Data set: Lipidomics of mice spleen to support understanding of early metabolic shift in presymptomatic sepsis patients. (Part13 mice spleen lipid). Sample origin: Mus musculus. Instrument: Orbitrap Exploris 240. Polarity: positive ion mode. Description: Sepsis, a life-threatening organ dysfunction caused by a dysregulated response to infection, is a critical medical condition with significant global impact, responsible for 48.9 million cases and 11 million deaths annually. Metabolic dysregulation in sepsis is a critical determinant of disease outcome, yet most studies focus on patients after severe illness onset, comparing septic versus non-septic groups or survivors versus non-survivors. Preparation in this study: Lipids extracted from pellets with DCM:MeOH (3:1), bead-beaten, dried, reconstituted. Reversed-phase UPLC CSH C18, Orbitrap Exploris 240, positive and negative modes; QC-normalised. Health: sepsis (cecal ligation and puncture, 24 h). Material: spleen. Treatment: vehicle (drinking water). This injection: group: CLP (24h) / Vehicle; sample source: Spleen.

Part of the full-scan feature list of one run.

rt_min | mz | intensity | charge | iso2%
9.70 | 790.560 | 5.1e6 | 1 | -
9.70 | 768.554 | 3.7e6 | 1 | 13
9.76 | 810.600 | 1.7e8 | 1 | 15
9.76 | 792.554 | 2.6e7 | 1 | 14
9.76 | 832.582 | 8.9e6 | 1 | 14
9.76 | 848.556 | 2.2e6 | 1 | 22
9.78 | 786.601 | 5.6e7 | 1 | 14
9.78 | 808.583 | 2.8e6 | 1 | -
9.82 | 922.218 | 5.8e6 | 1 | 79
9.83 | 834.220 | 6.5e6 | 1 | 71
9.84 | 894.187 | 2.3e7 | 1 | 73
9.85 | 836.616 | 1.1e7 | 1 | 15
9.85 | 936.233 | 2.8e6 | 1 | 68
10.16 | 1012.268 | 2.2e6 | 1 | 88
10.17 | 786.601 | 6.8e7 | 1 | 13
10.17 | 984.237 | 4.8e6 | 1 | 82
10.17 | 808.583 | 2.3e6 | 1 | -
10.19 | 812.616 | 6.0e6 | 1 | -
10.20 | 718.538 | 3.1e6 | 1 | -
10.29 | 1044.204 | 4.1e6 | 1 | 95
10.41 | 774.253 | 1.7e7 | 1 | 58
10.44 | 876.267 | 2.7e6 | 1 | 61
10.45 | 834.220 | 4.9e7 | 1 | 62
10.46 | 862.251 | 8.1e6 | 1 | 65
10.46 | 718.574 | 4.2e6 | 1 | 15
10.46 | 817.193 | 4.0e6 | 1 | 68
10.47 | 1042.337 | 3.2e6 | 1 | 31
10.49 | 1054.351 | 7.6e6 | 1 | 91
10.49 | 1019.217 | 2.2e6 | 1 | 100
10.50 | 998.289 | 2.6e8 | 1 | 88
10.50 | 768.554 | 6.6e7 | 1 | 14
10.50 | 1027.321 | 1.3e7 | 1 | 52
10.50 | 1026.320 | 1.2e7 | - | -
10.50 | 790.535 | 3.5e6 | 1 | 16
10.51 | 202.078 | 7.1e6 | - | -
10.51 | 1040.332 | 3.5e6 | 1 | -
10.52 | 703.415 | 2.1e6 | 1 | -
10.54 | 736.543 | 2.3e8 | 1 | -
10.54 | 680.480 | 6.6e7 | 1 | -
10.54 | 708.512 | 6.2e7 | 1 | 13
10.54 | 1398.989 | 2.0e7 | - | -
10.54 | 685.436 | 1.6e7 | 1 | -
10.54 | 764.574 | 1.1e7 | 1 | -
10.54 | 739.552 | 5.9e6 | 1 | -
10.56 | 701.410 | 1.2e7 | 1 | -
10.57 | 706.496 | 5.2e6 | - | -
10.57 | 1370.958 | 4.8e6 | 1 | 59
10.57 | 707.497 | 4.1e6 | - | -
10.57 | 748.585 | 3.0e6 | 1 | 14
10.57 | 744.553 | 2.5e6 | 1 | -
10.58 | 663.454 | 9.1e7 | 1 | 11
10.58 | 738.549 | 3.3e7 | - | -
10.58 | 722.528 | 3.0e7 | 1 | 13
10.58 | 1399.993 | 1.9e7 | 1 | 17
10.58 | 1342.927 | 9.8e6 | 1 | 50
10.58 | 750.558 | 6.5e6 | 1 | -
10.58 | 1347.881 | 3.6e6 | 1 | 55
10.58 | 1384.972 | 2.2e6 | - | -
10.61 | 794.569 | 5.2e6 | 1 | 15
10.64 | 796.621 | 2.9e6 | 1 | -
10.70 | 984.237 | 3.5e6 | 1 | 88
10.90 | 720.590 | 1.4e7 | 1 | 11
10.92 | 834.220 | 2.8e6 | 1 | 67
10.94 | 744.554 | 7.6e6 | 1 | 13
10.96 | 812.616 | 4.6e6 | 1 | 15
11.03 | 752.559 | 8.1e6 | 1 | 13
11.04 | 776.559 | 5.5e6 | 1 | -
11.10 | 746.606 | 2.4e7 | 1 | 12
11.41 | 834.220 | 1.1e7 | 1 | 68
11.57 | 796.622 | 3.1e6 | - | -
11.71 | 736.543 | 5.3e6 | 1 | 15
11.71 | 663.454 | 2.2e6 | 1 | 11
11.95 | 752.559 | 1.2e7 | 1 | 13
11.95 | 838.632 | 3.1e6 | 1 | 16
12.03 | 759.638 | 2.8e6 | 1 | 13
12.12 | 984.237 | 2.9e6 | 1 | 92
12.16 | 762.601 | 1.2e7 | 1 | 12
12.27 | 684.203 | 8.2e6 | 1 | 50
12.53 | 811.669 | 1.0e7 | 1 | 15
12.55 | 788.616 | 1.2e7 | 1 | 14
12.56 | 892.298 | 3.3e7 | 1 | 73
12.67 | 908.239 | 2.7e6 | 1 | 82
12.77 | 1040.299 | 2.4e6 | 1 | 89
12.81 | 796.585 | 4.7e6 | 1 | 15
13.06 | 984.237 | 6.5e6 | 1 | 90
13.14 | 774.253 | 1.6e7 | 1 | 57
13.14 | 667.177 | 5.3e6 | 1 | 50
13.15 | 757.226 | 3.9e6 | 1 | 60
13.19 | 1129.371 | 4.1e7 | 1 | 61
13.19 | 1100.337 | 1.8e7 | 1 | 102
13.19 | 1114.351 | 1.1e7 | 1 | 80
13.19 | 203.086 | 3.7e6 | - | -
13.19 | 1073.187 | 3.4e6 | - | -
13.19 | 1038.272 | 2.9e6 | - | -
13.20 | 1072.308 | 6.0e8 | 1 | 100
13.20 | 1128.370 | 3.5e7 | - | -
13.20 | 202.078 | 1.9e7 | 1 | -
13.20 | 1039.272 | 3.1e6 | - | -
13.20 | 1113.334 | 2.9e6 | - | -
13.20 | 1093.236 | 2.9e6 | 1 | 106
